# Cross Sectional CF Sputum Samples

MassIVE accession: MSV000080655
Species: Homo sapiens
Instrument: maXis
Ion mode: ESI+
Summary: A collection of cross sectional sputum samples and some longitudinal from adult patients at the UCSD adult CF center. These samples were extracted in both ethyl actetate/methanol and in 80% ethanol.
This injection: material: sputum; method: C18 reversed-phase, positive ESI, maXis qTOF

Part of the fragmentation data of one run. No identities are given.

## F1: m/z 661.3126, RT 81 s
mass = [115.0527, 147.0884, 158.0625, 159.0410, 172.0396, 175.0919, 175.1227, 176.0976, 213.0697, 223.9011, 259.0798, 270.1003, 274.0913, 304.1504, 305.1458, 317.1596, 338.1108, 345.1585, 364.0964, 365.0619, 381.1337, 397.2242, 416.8597, 433.1995, 434.1958, 459.2088, 485.2413, 485.9685, 490.1187, 494.3307, 523.0728, 568.0095, 644.2885, 659.3160, 659.4028, 661.3116]
intensity = [11, 9, 9, 9, 9, 18, 10, 8, 9, 13, 9, 9, 12, 18, 13, 8, 12, 8, 10, 8, 9, 9, 9, 26, 16, 11, 12, 8, 8, 14, 8, 11, 8, 11, 11, 100]

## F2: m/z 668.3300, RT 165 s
mass = [136.0562, 167.0354, 171.0864, 173.1052, 199.1571, 203.0871, 213.1014, 214.1077, 229.1314, 232.1326, 244.1135, 266.0977, 270.1297, 310.1586, 346.2119, 354.1694, 367.1641, 367.9492, 369.2102, 380.1787, 409.2961, 410.1894, 463.2332, 466.2720, 466.3232, 467.2604, 468.2183, 473.1783, 480.2358, 491.2223, 536.2720, 584.7938, 665.2859, 666.2711, 666.3390, 668.3311]
intensity = [14, 14, 15, 14, 13, 14, 18, 25, 25, 14, 19, 34, 19, 19, 14, 21, 13, 14, 13, 32, 15, 14, 13, 36, 14, 26, 15, 13, 16, 16, 13, 14, 26, 17, 18, 100]

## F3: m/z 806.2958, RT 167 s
mass = [129.0746, 229.1374, 240.1152, 241.1605, 258.0973, 268.0782, 277.1310, 277.1532, 286.0886, 294.1631, 294.2294, 295.1653, 313.0905, 323.1605, 341.1689, 342.1622, 415.1407, 416.1401, 426.2350, 454.2086, 466.1858, 467.1779, 490.2156, 514.2760, 520.2395, 525.2134, 543.2360, 544.2361, 565.2695, 673.2798, 678.3029, 690.3073, 708.3129, 709.3152, 710.3230, 806.2947]
intensity = [16, 10, 23, 10, 10, 25, 12, 11, 17, 28, 10, 15, 10, 9, 12, 10, 14, 13, 9, 9, 9, 10, 15, 9, 13, 10, 14, 10, 10, 11, 14, 19, 100, 44, 21, 65]

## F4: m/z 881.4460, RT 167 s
mass = [226.7481, 229.1329, 244.1110, 245.1255, 257.1064, 258.0957, 266.0974, 283.1273, 349.1663, 383.3141, 389.1624, 448.2473, 449.2632, 476.2426, 477.2453, 493.2647, 510.2087, 553.1738, 598.7507, 599.3041, 600.3162, 615.9611, 634.2911, 652.3618, 690.3068, 696.3611, 697.3685, 718.3618, 720.3472, 754.4179, 863.4283, 863.4686, 864.4221, 864.4863, 879.4104, 881.4468]
intensity = [14, 19, 26, 20, 22, 17, 41, 23, 14, 15, 17, 19, 15, 29, 19, 20, 18, 16, 16, 17, 15, 15, 16, 15, 33, 37, 15, 17, 14, 14, 19, 18, 24, 17, 15, 100]

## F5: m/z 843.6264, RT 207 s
mass = [49.0534, 87.0554, 132.0459, 163.0405, 202.0627, 217.0728, 229.1351, 230.1379, 244.0558, 312.1554, 325.3799, 329.1273, 336.1359, 386.1801, 429.1910, 472.2093, 491.1547, 499.2709, 530.2763, 532.7236, 555.2563, 601.7654, 604.2599, 628.2773, 650.2612, 662.1876, 700.3518, 715.2500, 756.2917, 783.2443, 831.3277, 833.2260, 841.2442, 841.3455, 841.4260, 843.6252]
intensity = [7, 6, 6, 8, 7, 6, 100, 21, 7, 7, 9, 7, 7, 7, 7, 7, 7, 8, 7, 7, 8, 7, 7, 7, 7, 7, 9, 7, 7, 7, 7, 8, 6, 8, 7, 9]

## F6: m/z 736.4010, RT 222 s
mass = [86.0581, 87.0610, 126.0223, 130.0179, 132.0664, 187.0839, 204.0629, 205.0696, 215.1218, 235.1166, 243.0878, 246.0882, 251.0941, 263.0823, 303.9626, 304.1706, 310.1620, 310.2271, 311.1867, 346.1563, 353.0851, 358.1913, 407.2200, 407.2955, 423.1091, 443.2118, 444.2252, 478.1294, 494.0123, 499.2385, 504.2755, 504.3281, 505.2752, 573.2424, 658.8207, 736.4000]
intensity = [10, 10, 9, 9, 10, 9, 8, 9, 9, 8, 9, 8, 10, 8, 9, 11, 31, 8, 9, 9, 9, 8, 14, 8, 8, 11, 8, 8, 9, 10, 62, 11, 22, 9, 10, 100]

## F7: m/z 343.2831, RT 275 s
mass = [83.0446, 85.0630, 95.0540, 98.0281, 99.1120, 100.9058, 104.9996, 109.0683, 119.0521, 121.0325, 131.1633, 133.0373, 136.9182, 140.0419, 145.8253, 146.9704, 149.0314, 151.0358, 161.0918, 163.0484, 164.9045, 166.1426, 167.0151, 180.0724, 180.9432, 183.1454, 186.9564, 189.0118, 213.0757, 240.2137, 240.2558, 240.7843, 241.2176, 242.2221, 252.2583]
intensity = [4, 3, 6, 4, 7, 4, 3, 7, 4, 4, 4, 5, 4, 4, 5, 4, 5, 5, 4, 4, 4, 4, 5, 3, 4, 17, 5, 3, 4, 100, 3, 2, 13, 6, 2]

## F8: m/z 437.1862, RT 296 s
mass = [95.0076, 98.9496, 104.0723, 109.0562, 119.0541, 140.0423, 151.0966, 154.9837, 155.0427, 155.9871, 174.9727, 177.0937, 233.1059, 239.1092, 255.1333, 267.2541, 269.1992, 270.0153, 275.1026, 291.1377, 293.0847, 298.3049, 302.1353, 317.2020, 321.9322, 328.2552, 335.0325, 337.0967, 357.1988, 361.2153, 379.0098, 390.1635, 396.1040, 397.0102, 435.2276, 437.1829]
intensity = [11, 15, 9, 15, 15, 17, 12, 18, 16, 12, 11, 12, 10, 63, 14, 12, 10, 10, 10, 16, 12, 11, 10, 9, 13, 11, 9, 10, 12, 10, 12, 10, 11, 9, 10, 100]

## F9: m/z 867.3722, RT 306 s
mass = [437.1880, 438.1872, 453.1604, 454.1638, 454.2153, 455.1607, 456.1638]
intensity = [5, 2, 100, 30, 3, 21, 3]

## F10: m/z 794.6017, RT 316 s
mass = [86.0582, 91.0166, 95.0476, 120.0543, 123.0908, 181.0099, 183.9373, 184.0155, 184.0501, 185.0544, 187.1167, 188.0561, 247.2280, 308.7508, 315.0001, 325.0969, 353.0629, 374.7299, 378.2247, 379.1802, 381.1998, 384.1398, 437.0105, 437.1840, 438.1911, 458.2323, 465.2679, 505.0491, 589.5396, 598.9845, 605.5440, 606.5515, 607.5668, 624.1339, 660.0770, 737.5620]
intensity = [8, 7, 6, 7, 8, 7, 7, 6, 100, 11, 6, 7, 6, 7, 7, 8, 6, 10, 6, 10, 7, 7, 8, 45, 25, 8, 7, 7, 7, 7, 14, 9, 8, 7, 7, 8]

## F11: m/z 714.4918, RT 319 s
mass = [119.0520, 161.0310, 175.7970, 184.0507, 185.0625, 195.0702, 199.0080, 203.0730, 211.1845, 246.1164, 265.1243, 265.2441, 282.2632, 283.2646, 285.1108, 285.2451, 296.1319, 299.1261, 300.2770, 300.3239, 303.2837, 316.3009, 362.1378, 375.1880, 381.0988, 404.2482, 427.2330, 437.1888, 438.1881, 443.1659, 449.2229, 477.2693, 482.3073, 485.0048, 696.1025, 696.3124]
intensity = [10, 9, 11, 21, 11, 9, 12, 9, 11, 11, 10, 14, 100, 25, 9, 10, 10, 10, 11, 10, 9, 11, 10, 9, 10, 9, 13, 14, 11, 10, 10, 9, 9, 10, 10, 13]

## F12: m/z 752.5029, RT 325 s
mass = [143.0888, 146.0725, 174.0220, 184.0490, 197.9184, 245.0820, 283.1270, 307.2853, 313.2549, 314.1573, 320.1335, 333.1324, 337.0903, 337.2166, 337.2620, 338.0944, 338.2894, 339.1000, 339.1970, 340.2506, 341.2362, 355.9150, 361.2659, 363.2775, 392.2948, 435.1658, 437.1854, 438.1853, 438.2425, 494.8789, 504.1425, 530.0889, 532.3523, 590.3120, 614.5396, 615.5715]
intensity = [6, 7, 7, 34, 8, 7, 7, 6, 6, 7, 6, 7, 100, 11, 11, 21, 16, 8, 6, 7, 7, 6, 9, 8, 7, 7, 90, 24, 8, 7, 6, 7, 7, 7, 6, 7]

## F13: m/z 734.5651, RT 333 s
mass = [86.0581, 109.0645, 124.9698, 175.1069, 184.0496, 185.0559, 186.0547, 197.1053, 205.0895, 217.1168, 265.2311, 286.1154, 307.2748, 315.1870, 318.1339, 337.0880, 338.2680, 339.2741, 339.3145, 377.1621, 380.3191, 385.2236, 387.1379, 390.0693, 396.2065, 420.3454, 437.1807, 437.2680, 439.2086, 449.2296, 465.2163, 465.2978, 470.2767, 591.5277, 591.5628, 614.4425]
intensity = [11, 8, 7, 8, 100, 14, 11, 8, 9, 9, 8, 8, 10, 8, 7, 7, 9, 15, 8, 9, 8, 8, 10, 9, 8, 9, 19, 11, 8, 9, 12, 13, 9, 7, 24, 8]

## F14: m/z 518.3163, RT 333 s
mass = [86.0581, 103.0403, 104.0719, 107.0120, 109.0686, 121.0739, 128.0056, 129.0380, 136.9041, 141.0365, 146.9535, 147.0571, 147.9481, 157.0517, 162.9213, 176.9635, 184.0519, 195.0896, 240.2229, 268.2834, 291.1766, 307.0205, 307.2226, 313.2626, 335.2473, 350.0250, 371.1591, 379.1801, 415.2106, 415.2359, 416.2208, 459.2421, 460.1091, 460.2440, 461.2468, 478.9645]
intensity = [12, 10, 45, 12, 11, 11, 11, 10, 10, 11, 19, 10, 11, 10, 12, 11, 14, 9, 12, 10, 10, 10, 11, 27, 10, 10, 10, 11, 15, 11, 11, 100, 11, 37, 19, 11]

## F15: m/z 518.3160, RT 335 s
mass = [63.9707, 69.8843, 104.0731, 124.9721, 129.0358, 133.0876, 134.9729, 146.9545, 158.0000, 161.1118, 184.0493, 207.0789, 212.9652, 221.2110, 228.9629, 236.0658, 239.2164, 260.0600, 276.0565, 311.1938, 313.2591, 319.1134, 335.2473, 341.1904, 358.1200, 415.1932, 451.0855, 459.2434, 459.3217, 459.3521, 460.2443, 460.2984, 461.2582, 462.1685, 495.2903, 518.3121]
intensity = [9, 9, 19, 13, 10, 8, 9, 23, 9, 10, 13, 10, 9, 8, 8, 9, 8, 8, 9, 10, 29, 8, 16, 9, 11, 10, 10, 100, 10, 9, 44, 8, 8, 9, 8, 21]

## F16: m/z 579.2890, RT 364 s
mass = [97.0656, 104.0730, 105.0802, 119.0499, 123.0865, 124.9666, 150.9868, 154.8816, 154.9831, 167.8383, 173.0530, 184.0511, 193.0070, 224.8751, 239.2103, 242.2673, 250.2319, 256.2366, 267.1158, 277.8399, 288.8493, 294.2194, 295.2249, 301.1266, 301.1929, 302.1279, 303.1108, 317.1845, 319.1475, 370.2487, 406.8988, 440.3333, 459.2969, 482.6788, 562.4696, 576.3599]
intensity = [11, 17, 9, 12, 13, 10, 9, 9, 9, 8, 8, 28, 10, 7, 8, 9, 8, 9, 7, 12, 10, 12, 8, 100, 11, 16, 9, 7, 9, 11, 9, 8, 9, 8, 10, 9]

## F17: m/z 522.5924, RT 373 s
mass = [86.0544, 96.0416, 120.0476, 121.0564, 123.0821, 139.0880, 148.0546, 150.0037, 166.0578, 184.0511, 202.2295, 229.9115, 229.9537, 233.1313, 251.1603, 264.8362, 270.2669, 270.2950, 271.3034, 278.1745, 285.2148, 318.7189, 325.3190, 326.2777, 327.2766, 328.2840, 343.1227, 350.3683, 368.3649, 384.8803, 388.3396, 431.3973, 446.3311, 519.3557, 520.4572, 522.5897]
intensity = [3, 4, 7, 3, 4, 3, 3, 4, 3, 5, 3, 3, 3, 3, 5, 3, 3, 4, 7, 6, 3, 3, 3, 7, 3, 3, 4, 5, 3, 3, 3, 4, 3, 3, 4, 100]

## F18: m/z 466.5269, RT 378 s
mass = [85.0610, 128.8708, 147.0883, 153.0655, 177.0803, 184.0504, 192.9846, 199.1116, 200.0497, 208.8305, 214.2378, 215.1029, 215.2400, 222.1402, 226.2303, 240.2412, 242.2675, 243.2768, 268.2767, 270.3039, 294.3017, 295.2975, 295.3214, 296.3028, 297.2926, 322.2281, 355.1013, 358.0407, 361.2566, 364.1644, 414.8607, 425.2913, 441.3803, 463.2670, 464.4586, 466.5282]
intensity = [6, 5, 4, 4, 4, 5, 3, 5, 5, 3, 3, 4, 3, 7, 6, 6, 18, 5, 3, 7, 17, 5, 6, 5, 4, 3, 4, 4, 3, 4, 5, 4, 4, 5, 5, 100]

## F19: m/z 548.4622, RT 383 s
mass = [91.0148, 98.9436, 120.0479, 140.0372, 142.0018, 206.0363, 210.2037, 219.1557, 220.1540, 236.2250, 239.1460, 259.1476, 270.2281, 270.2625, 271.0818, 271.2658, 271.3066, 273.2300, 277.1613, 282.3051, 288.2743, 295.7015, 298.3303, 303.1907, 307.2997, 346.3419, 353.2950, 376.3848, 377.3857, 395.4138, 460.1285, 492.3929, 493.7437, 501.3529, 534.6581, 548.4645]
intensity = [7, 6, 7, 7, 6, 8, 8, 68, 18, 7, 8, 6, 6, 100, 7, 21, 6, 6, 6, 6, 13, 6, 7, 7, 8, 6, 6, 11, 11, 6, 7, 7, 6, 6, 8, 67]

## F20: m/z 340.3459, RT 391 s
mass = [88.0377, 89.0297, 89.9893, 91.0128, 105.0301, 123.0511, 131.0562, 156.1088, 165.0627, 169.9467, 183.0863, 183.1535, 184.0533, 195.9960, 200.1822, 263.1470, 264.2543, 270.2964, 279.1237, 284.2771, 289.2379, 296.1390, 297.1470, 302.2668, 337.0955, 338.4071, 340.3463]
intensity = [12, 16, 9, 19, 9, 8, 9, 15, 10, 17, 10, 10, 19, 12, 12, 8, 14, 9, 10, 26, 10, 13, 16, 6, 7, 5, 100]

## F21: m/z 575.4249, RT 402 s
mass = [109.0709, 110.0679, 121.0697, 153.0240, 154.0295, 160.9152, 163.0942, 181.0275, 182.0399, 183.0305, 199.0447, 219.1565, 221.0191, 226.0604, 243.0882, 247.1627, 259.1474, 265.1992, 290.1654, 294.1855, 298.2959, 299.2944, 305.2060, 312.2754, 351.2279, 408.2275, 449.2302, 454.9449, 463.3002, 464.3090, 465.3033, 469.2390, 484.5809, 517.3786, 524.4749, 575.4246]
intensity = [8, 6, 5, 6, 6, 6, 6, 12, 6, 8, 7, 18, 6, 6, 6, 7, 6, 5, 5, 5, 53, 9, 6, 6, 5, 6, 5, 5, 22, 7, 5, 7, 8, 5, 6, 100]

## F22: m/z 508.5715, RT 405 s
mass = [84.0517, 85.0602, 89.0223, 112.9699, 133.0533, 140.0725, 154.9820, 159.0717, 167.1590, 172.0580, 172.1206, 181.1492, 187.1195, 194.0914, 205.8193, 210.1245, 213.8804, 244.1370, 254.2288, 256.2498, 257.2488, 257.2880, 259.2721, 270.3032, 282.3002, 301.2310, 309.2648, 366.0986, 403.7012, 404.6524, 419.3805, 460.3117, 462.8487, 492.5603, 506.2699, 508.5683]
intensity = [6, 6, 6, 6, 6, 5, 10, 5, 8, 6, 6, 5, 6, 7, 6, 6, 6, 5, 7, 14, 9, 6, 6, 8, 6, 6, 6, 6, 7, 5, 7, 6, 5, 5, 6, 100]

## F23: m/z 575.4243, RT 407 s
mass = [90.0252, 100.0447, 106.9711, 109.0397, 119.0521, 120.0479, 147.0139, 153.0228, 159.0392, 181.0395, 183.0327, 189.0966, 219.1521, 236.1455, 264.2611, 265.2315, 272.2712, 282.2617, 288.1540, 297.2830, 299.2435, 306.3246, 313.2669, 319.6646, 351.1655, 395.2303, 463.2948, 463.3798, 464.2984, 465.7317, 525.0669, 554.2506, 560.3703, 573.4918, 573.6242, 575.4263]
intensity = [6, 6, 5, 6, 6, 5, 5, 4, 4, 5, 9, 5, 5, 6, 4, 4, 4, 5, 5, 4, 4, 4, 6, 5, 8, 4, 39, 4, 16, 5, 5, 4, 4, 4, 5, 100]

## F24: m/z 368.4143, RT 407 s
mass = [83.0446, 91.0148, 92.0231, 95.0506, 96.0417, 104.0684, 105.0370, 108.0556, 113.1370, 119.0543, 122.0739, 123.0866, 133.0717, 147.0920, 148.0887, 152.0785, 159.0893, 160.0966, 161.1133, 163.1221, 168.9814, 184.1453, 187.1332, 198.2013, 200.1571, 207.1879, 213.0903, 214.2324, 217.1763, 229.2853, 239.2690, 268.9550, 284.1721, 324.3129, 325.3243, 368.4119]
intensity = [8, 8, 8, 10, 9, 7, 14, 7, 6, 7, 7, 7, 7, 8, 7, 6, 6, 8, 9, 6, 9, 7, 8, 10, 7, 6, 7, 5, 7, 7, 8, 7, 6, 20, 8, 100]

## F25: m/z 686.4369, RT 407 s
mass = [74.0225, 89.0204, 104.0704, 109.0730, 121.0697, 124.9708, 177.0887, 180.9432, 181.0026, 184.0506, 185.0565, 279.2271, 312.2754, 315.2546, 336.2021, 340.2532, 353.2202, 356.0468, 384.2571, 391.2329, 424.4604, 426.3506, 461.3745, 498.2742, 501.1394, 553.1420, 554.2646, 555.3779, 557.3672, 614.2590, 614.3301, 615.4738, 617.5172, 643.2960, 669.3211, 686.4368]
intensity = [5, 6, 5, 6, 5, 5, 5, 6, 5, 100, 6, 5, 5, 6, 5, 5, 5, 5, 7, 5, 5, 5, 6, 5, 5, 5, 5, 6, 5, 7, 5, 5, 9, 7, 15, 87]

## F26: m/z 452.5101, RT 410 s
mass = [139.1186, 147.0885, 148.9925, 163.0382, 166.9200, 187.0189, 191.1333, 204.1402, 210.1604, 219.0489, 228.2134, 228.2510, 239.0505, 293.1973, 315.1485, 324.2088, 327.9926, 341.1961, 343.8747, 354.1622, 383.2755, 384.2920, 385.2513, 395.4001, 400.3369, 408.4282, 409.3447, 441.6985, 449.8243, 450.2238, 450.2681, 450.3039, 450.3430, 450.5113, 450.8494, 452.5100]
intensity = [4, 5, 5, 5, 5, 17, 4, 4, 5, 5, 19, 7, 5, 4, 4, 6, 5, 4, 6, 4, 5, 5, 6, 4, 4, 4, 6, 7, 5, 8, 5, 5, 5, 6, 6, 100]

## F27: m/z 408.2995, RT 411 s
mass = [93.9878, 106.0331, 107.0160, 108.0068, 109.0188, 115.0442, 122.0267, 123.0864, 137.0554, 150.0597, 152.0808, 154.9855, 164.0812, 165.0857, 174.0771, 178.0954, 179.1077, 184.0486, 192.0910, 192.1110, 206.1310, 221.1521, 236.1438, 248.1415, 250.1604, 251.1655, 252.1665, 262.2350, 264.0959, 266.1029, 266.1538, 268.1598, 278.1912, 294.1579, 323.1284, 325.1399]
intensity = [9, 7, 11, 11, 12, 11, 9, 22, 12, 36, 12, 8, 8, 9, 10, 51, 13, 23, 8, 29, 13, 8, 12, 10, 100, 8, 9, 11, 8, 14, 30, 11, 7, 14, 8, 7]

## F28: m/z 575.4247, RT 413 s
mass = [87.0035, 93.9040, 99.0426, 101.0396, 109.0354, 110.0720, 111.0862, 117.0621, 119.0498, 133.0590, 147.0981, 151.1309, 179.1130, 181.0286, 199.0445, 217.0085, 219.1548, 284.2416, 310.1637, 317.1491, 322.9569, 351.1661, 352.1683, 356.6769, 376.2439, 391.2561, 422.2185, 444.4979, 461.9336, 463.2967, 464.2998, 465.3108, 555.1302, 573.3998, 573.4930, 575.4237]
intensity = [3, 3, 3, 4, 3, 3, 3, 3, 3, 3, 3, 3, 3, 5, 3, 3, 3, 5, 3, 3, 3, 7, 3, 3, 4, 3, 3, 3, 3, 20, 10, 3, 3, 5, 3, 100]

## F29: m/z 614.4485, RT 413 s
mass = [86.0576, 89.0222, 96.9774, 104.0719, 116.0424, 136.0934, 146.9544, 158.9362, 203.7678, 213.0495, 219.1960, 241.0758, 253.2063, 266.9825, 282.0309, 284.9935, 286.9973, 289.0960, 298.2947, 301.1999, 303.9975, 313.2560, 330.1130, 341.2853, 355.0609, 357.0568, 381.2115, 431.3645, 432.1659, 442.7811, 505.3083, 511.3336, 555.3714, 556.3771, 557.3716, 614.4452]
intensity = [9, 5, 5, 23, 5, 6, 5, 5, 5, 5, 5, 5, 5, 5, 5, 6, 6, 4, 4, 5, 5, 4, 4, 5, 5, 5, 5, 5, 5, 6, 4, 7, 100, 26, 7, 15]

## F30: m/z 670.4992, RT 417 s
mass = [96.9716, 117.0558, 168.0522, 175.0782, 191.0839, 195.9266, 196.2050, 227.1827, 239.0715, 247.2001, 267.1192, 277.1079, 279.0642, 284.3027, 287.2198, 309.2696, 327.2119, 328.2196, 339.2856, 354.1773, 367.2826, 383.8791, 410.2583, 446.2576, 558.3760, 558.4348, 559.3780, 560.3969, 588.9658, 597.2186, 598.2325, 653.2758, 654.2877, 667.5162, 668.5334, 670.4968]
intensity = [8, 8, 9, 12, 9, 8, 8, 8, 11, 8, 8, 25, 15, 8, 8, 14, 12, 15, 9, 8, 8, 8, 8, 8, 20, 9, 8, 11, 9, 23, 10, 9, 9, 15, 14, 100]

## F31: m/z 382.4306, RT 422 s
mass = [85.0667, 88.0082, 99.0071, 107.0533, 109.0675, 109.0999, 135.0863, 176.0952, 186.1971, 200.1393, 200.1823, 211.1329, 213.0816, 214.0840, 214.2382, 219.0490, 227.2397, 230.9802, 248.0824, 252.1005, 257.1158, 270.2640, 277.1479, 287.1154, 296.3547, 300.1210, 323.3289, 324.2375, 324.3059, 363.3613, 368.3960, 382.4308]
intensity = [4, 4, 5, 5, 32, 2, 4, 5, 10, 7, 3, 4, 5, 4, 6, 3, 4, 5, 4, 4, 6, 4, 5, 3, 3, 4, 3, 4, 10, 3, 5, 100]

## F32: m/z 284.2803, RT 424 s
mass = [102.0564, 116.0726, 156.1438, 169.0565, 170.0403, 185.0908, 200.1065, 239.1368, 239.1584, 242.1005, 268.2415, 276.2618, 284.2805]
intensity = [28, 10, 11, 15, 11, 13, 7, 5, 13, 7, 13, 9, 100]

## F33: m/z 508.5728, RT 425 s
mass = [88.0381, 93.0332, 102.0536, 109.0668, 130.0907, 133.0764, 142.1393, 172.0895, 205.8167, 224.1396, 229.1272, 236.2159, 242.2712, 250.2354, 256.2468, 256.2812, 257.2517, 261.1292, 268.3100, 271.3275, 282.3052, 284.2804, 286.0219, 286.2923, 303.3155, 326.3281, 330.7242, 353.1457, 466.5174, 471.0906, 473.2614, 492.5351, 497.9848, 498.8769, 506.5746, 508.5739]
intensity = [3, 3, 3, 3, 3, 2, 2, 2, 2, 2, 3, 3, 3, 2, 12, 3, 6, 2, 2, 2, 3, 4, 2, 3, 3, 2, 2, 2, 2, 2, 3, 2, 2, 3, 3, 100]

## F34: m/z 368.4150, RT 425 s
mass = [95.0485, 101.0258, 102.0557, 109.0657, 123.0866, 124.9689, 124.9845, 141.0438, 144.0492, 147.0887, 161.1045, 165.0604, 168.0678, 183.1646, 184.1723, 200.1966, 230.8928, 244.0968, 250.0876, 254.2740, 266.1293, 282.3086, 283.1209, 283.1510, 285.2757, 287.2571, 300.3073, 304.1782, 310.1012, 310.2833, 324.3095, 325.3183, 340.2827, 355.1548, 366.3576, 368.4137]
intensity = [13, 7, 7, 8, 8, 5, 4, 8, 9, 6, 5, 8, 7, 6, 6, 6, 4, 5, 9, 5, 7, 8, 10, 5, 5, 5, 7, 6, 9, 7, 15, 6, 6, 5, 6, 100]

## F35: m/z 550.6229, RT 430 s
mass = [123.0513, 134.9731, 142.9107, 151.1433, 161.8447, 179.1212, 184.0346, 184.8744, 255.2766, 257.2498, 263.2892, 264.2223, 265.1182, 268.2825, 270.2971, 282.2640, 282.3051, 284.2736, 297.2658, 297.2898, 298.2950, 298.3312, 309.1600, 310.2901, 327.2408, 367.3550, 477.6565, 493.2181, 509.5384, 533.9963, 534.5505, 547.5689, 548.4221, 548.5239, 548.6058, 550.6237]
intensity = [5, 4, 3, 4, 3, 5, 3, 4, 4, 4, 4, 3, 4, 6, 4, 5, 4, 5, 4, 4, 6, 6, 4, 4, 4, 4, 4, 4, 4, 3, 4, 4, 5, 4, 29, 100]

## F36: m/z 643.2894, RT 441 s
mass = [79.9459, 81.8690, 118.0454, 133.0534, 177.0595, 181.0284, 185.9953, 194.0332, 209.0570, 225.0676, 232.1117, 235.0315, 237.2068, 253.0536, 254.0611, 269.2061, 283.2512, 300.1383, 309.1166, 309.1530, 309.1810, 327.1221, 336.1730, 337.3504, 361.2536, 401.7106, 439.3288, 455.1188, 489.3318, 506.2387, 511.2018, 566.5803, 567.2382, 622.3182, 623.3256, 643.2883]
intensity = [10, 10, 14, 16, 8, 9, 9, 8, 9, 8, 9, 9, 9, 28, 10, 8, 9, 9, 10, 8, 9, 8, 8, 8, 9, 9, 8, 11, 8, 10, 10, 10, 9, 11, 11, 100]

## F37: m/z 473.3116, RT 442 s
mass = [147.0903, 173.0139, 249.0507, 250.0548, 291.1057, 305.1169, 306.1191, 307.1510, 347.1793, 360.2039, 361.1824, 362.1859, 363.0799, 363.1857, 417.2457, 418.2502]
intensity = [3, 3, 32, 7, 3, 73, 17, 3, 3, 3, 100, 27, 2, 6, 29, 3]

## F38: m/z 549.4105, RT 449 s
mass = [83.0482, 85.0667, 89.0230, 90.0233, 95.0485, 102.0295, 124.0502, 133.0562, 139.1163, 144.0470, 146.0627, 155.0721, 166.0682, 177.0888, 188.0822, 199.1050, 219.1048, 221.1223, 243.1328, 254.1317, 268.2836, 281.0370, 295.6773, 333.1869, 336.2384, 377.2628, 377.3825, 385.3610, 395.3921, 419.2120, 429.3727, 437.3349, 531.3900, 546.5869, 547.3221]
intensity = [31, 25, 64, 27, 27, 27, 100, 68, 27, 29, 27, 52, 34, 67, 26, 28, 28, 30, 25, 31, 46, 30, 26, 33, 32, 28, 25, 44, 25, 30, 25, 25, 49, 32, 42]

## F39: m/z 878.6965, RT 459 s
mass = [61.8958, 86.0583, 87.0574, 116.9590, 124.9732, 138.9874, 153.1348, 183.8896, 183.9996, 184.0506, 185.0552, 186.0579, 213.0497, 215.0947, 217.0820, 521.3746, 590.4433, 601.5374, 603.5308, 691.5922, 728.5105, 742.5436, 749.5009, 754.5063, 806.5835, 808.5818, 809.5931, 810.5956, 811.6104, 815.5948, 816.5883, 817.5878, 874.6557, 875.6992, 876.6807, 878.6968]
intensity = [3, 5, 3, 3, 3, 3, 3, 3, 3, 100, 10, 3, 3, 3, 3, 3, 4, 2, 3, 4, 4, 3, 3, 2, 2, 7, 3, 4, 3, 3, 3, 4, 4, 3, 12, 8]

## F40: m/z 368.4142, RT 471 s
mass = [118.8850, 121.0696, 126.0246, 162.9188, 175.0754, 198.9429, 200.0499, 200.1540, 248.0634, 257.1156, 258.0249, 264.9269, 279.1138, 298.0990, 301.1824, 310.2932, 326.3168, 338.0999, 368.4133]
intensity = [18, 16, 11, 15, 13, 12, 11, 14, 13, 8, 9, 7, 8, 8, 11, 17, 10, 18, 100]

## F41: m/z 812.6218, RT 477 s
mass = [46.9228, 109.9699, 120.9975, 178.0610, 184.0520, 185.0583, 186.0468, 207.9699, 274.0738, 355.1957, 366.1318, 389.2928, 417.9162, 462.2802, 490.3658, 549.1377, 608.6768, 613.6896, 620.6035, 622.8986, 629.5447, 640.9885, 642.8823, 648.3425, 659.7559, 670.7437, 672.7634, 692.9235, 701.3951, 716.7567, 725.1260, 737.6685, 754.7739, 782.5226, 810.5861, 812.6137]
intensity = [10, 11, 11, 12, 100, 35, 11, 10, 25, 10, 12, 13, 12, 11, 11, 11, 11, 10, 13, 12, 23, 10, 15, 12, 10, 11, 11, 12, 11, 12, 14, 11, 10, 10, 19, 13]
